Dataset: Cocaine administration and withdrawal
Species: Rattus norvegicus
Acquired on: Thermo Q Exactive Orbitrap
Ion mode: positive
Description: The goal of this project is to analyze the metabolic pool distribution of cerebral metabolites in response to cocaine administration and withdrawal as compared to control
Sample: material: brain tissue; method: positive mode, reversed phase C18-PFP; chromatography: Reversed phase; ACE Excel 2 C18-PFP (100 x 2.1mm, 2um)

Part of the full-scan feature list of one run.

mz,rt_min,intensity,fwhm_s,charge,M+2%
195.1,2.62,7.0e4,8,-,-
947.5,2.62,6.8e4,2,-,-
785.2,2.62,5.8e4,4,-,-
162.1,2.62,4.9e4,2,-,-
756.6,2.62,3.5e4,4,-,-
305.3,2.62,3.5e4,3,-,-
216.2,2.62,3.3e4,6,-,-
710.9,2.63,7.9e4,3,-,-
711.8,2.63,7.1e4,6,-,-
809.4,2.63,4.0e4,3,-,-
182.1,2.63,3.8e4,8,-,-
486.2,2.63,3.6e4,4,-,-
242.3,2.63,3.3e4,2,-,-
610.9,2.64,9.5e4,2,-,-
194.2,2.64,5.6e4,5,-,-
485.8,2.64,4.8e4,3,-,-
763.6,2.64,4.5e4,2,-,-
808.1,2.64,4.2e4,3,-,-
158.2,2.64,4.2e4,3,-,-
610.6,2.64,7.5e4,2,-,-
717.8,2.64,7.2e4,4,-,-
956.2,2.64,5.1e4,3,1,-
663.5,2.64,4.9e4,2,-,-
333.2,2.64,4.9e4,2,-,-
580.9,2.65,5.6e4,4,-,-
884.0,2.65,5.5e4,2,1,-
830.2,2.65,5.5e4,3,-,-
717.0,2.65,5.1e4,6,-,-
828.9,2.65,4.9e4,2,-,-
893.1,2.65,4.2e4,2,1,-
340.2,2.65,4.1e4,2,-,-
624.8,2.65,3.8e4,5,-,-
644.6,2.65,3.7e4,3,1,-
956.8,2.65,3.4e4,4,-,-
717.4,2.66,9.0e4,4,-,-
569.7,2.66,7.3e4,4,-,-
720.2,2.66,6.9e4,3,-,-
900.0,2.66,6.6e4,2,-,-
311.3,2.66,6.0e4,3,-,-
402.9,2.66,4.6e4,3,-,-
312.3,2.66,3.7e4,2,-,-
514.9,2.66,3.5e4,2,-,-
601.2,2.66,3.3e4,2,-,-
349.3,2.66,3.1e4,4,-,-
966.3,2.66,7.6e4,2,1,-
721.2,2.66,5.2e4,2,-,-
311.2,2.66,4.8e4,3,-,-
948.7,2.66,4.7e4,2,-,-
327.3,2.66,3.4e4,2,-,-
427.2,2.66,3.2e4,2,-,-
97.9,2.66,3.2e4,27,-,-
569.0,2.67,1.2e5,3,-,-
595.8,2.67,5.9e4,2,-,-
502.0,2.67,5.7e4,4,-,-
295.1,2.68,1.3e5,2,1,-
209.1,2.68,8.3e4,2,-,-
707.1,2.68,6.9e4,3,-,-
794.2,2.68,4.9e4,3,-,-
691.3,2.68,4.5e4,3,-,-
234.1,2.68,3.7e4,6,-,-
655.2,2.68,3.2e4,2,-,-
375.2,2.68,1.1e5,3,1,-
834.7,2.68,5.1e4,3,-,-
224.2,2.68,3.3e4,5,-,-
670.9,2.69,6.4e4,3,-,-
692.2,2.69,4.8e4,4,-,-
547.7,2.69,4.6e4,4,-,-
418.8,2.69,4.3e4,6,-,-
391.2,2.69,9.7e4,3,-,-
836.4,2.69,7.0e4,4,-,-
690.3,2.69,5.3e4,5,-,-
477.1,2.69,3.4e4,3,-,-
563.9,2.70,1.2e5,2,-,-
650.6,2.70,9.7e4,2,-,-
539.6,2.70,6.0e4,4,1,-
403.3,2.70,5.5e4,4,-,-
488.1,2.70,4.9e4,3,-,-
550.8,2.70,4.0e4,3,1,-
975.9,2.70,3.2e4,2,-,-
653.8,2.70,3.2e4,4,-,-
273.2,2.70,3.1e4,3,-,-
674.1,2.71,1.3e5,2,-,-
698.5,2.71,5.1e4,2,-,-
267.3,2.71,4.9e4,2,-,-
392.5,2.71,4.8e4,4,1,-
565.4,2.71,4.5e4,4,-,-
751.4,2.71,4.4e4,4,-,-
898.4,2.71,3.9e4,4,-,-
165.1,2.71,3.9e4,8,-,-
591.7,2.71,3.4e4,5,-,-
529.0,2.72,7.1e4,3,-,-
704.8,2.72,7.0e4,6,-,-
718.5,2.72,6.0e4,2,-,-
898.8,2.72,5.7e4,3,-,-
669.4,2.72,5.4e4,3,-,-
505.1,2.72,4.9e4,3,-,-
262.1,2.72,4.8e4,2,-,-
212.2,2.72,4.7e4,4,-,-
566.0,2.72,4.7e4,2,-,-
541.8,2.72,4.1e4,4,-,-
588.5,2.72,4.0e4,4,-,-
645.7,2.72,3.4e4,2,-,-
610.2,2.72,3.4e4,2,-,-
535.8,2.72,3.2e4,5,-,-
588.0,2.72,1.1e5,2,-,-
449.8,2.72,7.3e4,1,-,-
578.0,2.72,7.2e4,3,-,-
700.4,2.72,6.7e4,2,-,-
611.2,2.72,4.9e4,1,-,-
760.8,2.72,4.8e4,3,-,-
392.2,2.72,4.2e4,3,-,-
764.2,2.72,3.8e4,3,-,-
671.7,2.72,3.4e4,3,-,-
415.3,2.72,3.2e4,2,-,-
657.6,2.73,6.3e4,3,-,-
331.0,2.73,4.3e4,3,-,-
770.6,2.73,3.4e4,2,-,-
817.6,2.73,1.1e5,2,-,-
344.0,2.73,9.9e4,3,-,-
243.2,2.73,9.5e4,3,1,-
863.4,2.73,8.9e4,3,-,-
722.7,2.73,8.1e4,2,1,-
231.3,2.73,7.5e4,3,-,-
955.9,2.73,6.9e4,1,-,-
367.1,2.73,5.3e4,1,-,-
999.1,2.73,4.7e4,2,-,-
766.0,2.73,4.7e4,2,-,-
579.8,2.73,4.6e4,2,-,-
925.5,2.73,4.4e4,2,-,-
345.4,2.73,4.4e4,3,-,-
722.1,2.74,9.2e4,4,-,-
367.9,2.74,8.9e4,3,-,-
814.7,2.74,8.5e4,2,-,-
736.1,2.74,7.0e4,3,-,-
259.3,2.74,6.4e4,2,-,-
712.7,2.74,5.8e4,3,-,-
346.3,2.74,5.6e4,4,-,-
877.1,2.74,5.4e4,3,-,-
381.1,2.74,5.1e4,4,-,-
770.1,2.74,5.1e4,7,-,-
345.7,2.74,4.3e4,4,-,-
975.6,2.74,3.9e4,3,1,-
946.2,2.74,3.8e4,2,-,-
997.8,2.74,3.7e4,3,-,-
347.4,2.74,3.6e4,3,-,-
812.0,2.74,3.6e4,2,-,-
232.0,2.74,3.5e4,4,-,-
853.8,2.74,3.4e4,3,-,-
260.1,2.74,3.3e4,4,-,-
351.0,2.75,1.2e5,2,1,-
724.2,2.75,9.9e4,5,-,-
902.7,2.75,7.2e4,2,1,-
156.2,2.75,6.6e4,2,-,-
865.2,2.75,6.5e4,3,-,-
700.7,2.75,6.3e4,6,-,-
369.9,2.75,5.6e4,3,-,-
155.2,2.75,5.4e4,3,-,-
932.9,2.75,4.6e4,4,-,-
312.7,2.75,3.9e4,2,-,-
965.0,2.75,3.8e4,5,-,-
900.4,2.75,3.8e4,3,-,-
349.1,2.75,3.7e4,2,-,-
919.2,2.75,3.5e4,4,-,-
387.1,2.75,3.4e4,2,-,-
760.0,2.75,3.2e4,7,-,-
927.6,2.75,3.1e4,6,-,-
350.3,2.75,6.9e4,2,-,-
733.5,2.75,6.7e4,2,-,-
966.5,2.75,6.6e4,2,-,-
994.1,2.75,6.6e4,3,1,-
748.1,2.75,6.5e4,2,-,-
642.3,2.75,6.5e4,2,-,-
348.0,2.75,6.3e4,3,-,-
589.2,2.75,5.6e4,2,-,-
854.9,2.75,5.5e4,3,-,-
862.0,2.75,5.3e4,1,-,-
613.7,2.75,4.8e4,2,-,-
852.4,2.75,4.4e4,1,-,-
578.3,2.75,4.4e4,4,-,-
620.9,2.75,4.3e4,1,-,-
895.8,2.75,4.2e4,3,-,-
513.9,2.75,3.7e4,2,-,-
934.6,2.75,3.6e4,4,-,-
460.8,2.75,3.6e4,3,-,-
859.6,2.75,3.5e4,2,-,-
761.3,2.75,3.5e4,3,-,-
960.5,2.75,3.2e4,2,1,-
955.4,2.76,1.4e5,2,-,-
559.1,2.76,1.4e5,2,-,-
573.4,2.76,1.1e5,2,-,-
735.5,2.76,6.3e4,2,-,-
940.0,2.76,6.3e4,3,1,-
989.8,2.76,6.2e4,2,-,-
865.6,2.76,6.0e4,2,1,-
434.9,2.76,5.8e4,3,-,-
907.2,2.76,5.7e4,3,1,-
985.5,2.76,5.4e4,5,-,-
667.6,2.76,5.1e4,4,-,-
527.3,2.76,4.6e4,3,-,-
746.9,2.76,4.5e4,2,-,-
